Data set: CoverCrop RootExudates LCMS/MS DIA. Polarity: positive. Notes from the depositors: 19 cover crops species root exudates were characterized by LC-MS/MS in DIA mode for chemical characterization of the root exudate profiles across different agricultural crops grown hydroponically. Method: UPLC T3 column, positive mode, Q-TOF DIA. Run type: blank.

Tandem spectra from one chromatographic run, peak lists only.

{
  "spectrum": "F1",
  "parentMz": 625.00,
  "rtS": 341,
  "data": [[84.960, 136], [97.969, 31], [201.047, 72], [215.129, 88], [279.094, 79], [475.252, 999], [476.256, 212], [477.259, 34], [485.237, 71], [560.309, 39]]
}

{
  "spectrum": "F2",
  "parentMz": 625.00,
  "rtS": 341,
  "data": [[84.960, 195], [97.969, 48], [201.047, 103], [215.129, 89], [279.094, 111], [301.074, 33], [475.252, 999], [476.256, 199], [477.256, 32], [485.237, 119]]
}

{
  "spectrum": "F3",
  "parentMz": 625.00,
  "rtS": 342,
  "data": [[84.960, 312], [97.969, 73], [201.047, 151], [215.129, 77], [279.094, 174], [301.075, 52], [475.251, 999], [476.255, 221], [485.236, 197], [491.284, 55]]
}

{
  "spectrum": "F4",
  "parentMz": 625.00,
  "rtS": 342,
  "data": [[84.960, 579], [97.970, 147], [201.047, 299], [215.128, 85], [279.095, 299], [301.077, 105], [475.252, 999], [476.256, 174], [485.237, 358], [491.283, 100]]
}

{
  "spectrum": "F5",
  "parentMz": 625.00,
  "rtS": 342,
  "data": [[84.960, 999], [97.969, 233], [201.047, 584], [279.094, 579], [301.076, 189], [475.252, 852], [476.256, 167], [485.236, 379], [491.282, 163], [605.317, 138]]
}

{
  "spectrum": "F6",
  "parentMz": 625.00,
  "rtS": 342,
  "data": [[84.960, 999], [97.969, 258], [98.962, 142], [201.047, 572], [279.094, 667], [301.077, 205], [475.252, 378], [485.236, 250], [590.430, 147], [605.317, 153]]
}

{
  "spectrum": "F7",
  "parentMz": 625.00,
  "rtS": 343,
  "data": [[84.960, 999], [97.969, 255], [98.963, 156], [201.047, 585], [279.094, 612], [301.076, 240], [349.197, 139], [475.252, 150], [485.238, 127], [605.316, 114]]
}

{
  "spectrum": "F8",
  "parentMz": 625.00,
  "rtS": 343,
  "data": [[84.960, 999], [97.969, 256], [98.963, 111], [100.076, 100], [201.047, 557], [279.094, 549], [301.077, 207], [349.198, 135], [590.426, 97], [605.314, 102]]
}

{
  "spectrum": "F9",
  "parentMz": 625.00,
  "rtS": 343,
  "data": [[84.960, 999], [96.962, 107], [97.969, 246], [98.962, 127], [100.076, 132], [201.048, 605], [279.094, 601], [301.076, 188], [349.200, 143], [577.395, 194]]
}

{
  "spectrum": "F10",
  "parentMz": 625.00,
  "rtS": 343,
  "data": [[84.960, 999], [97.969, 282], [98.963, 130], [201.047, 667], [229.142, 114], [279.094, 610], [280.096, 130], [301.075, 194], [349.199, 143], [577.395, 296]]
}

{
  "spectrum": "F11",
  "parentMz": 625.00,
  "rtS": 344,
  "data": [[84.960, 999], [97.969, 209], [98.962, 135], [201.047, 606], [279.094, 551], [280.099, 122], [301.077, 204], [349.199, 127], [357.190, 170], [577.395, 430]]
}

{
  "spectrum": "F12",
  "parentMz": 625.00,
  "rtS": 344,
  "data": [[84.960, 999], [96.962, 112], [97.970, 258], [201.047, 651], [279.094, 555], [301.076, 185], [357.189, 206], [475.251, 122], [577.394, 523], [578.400, 158]]
}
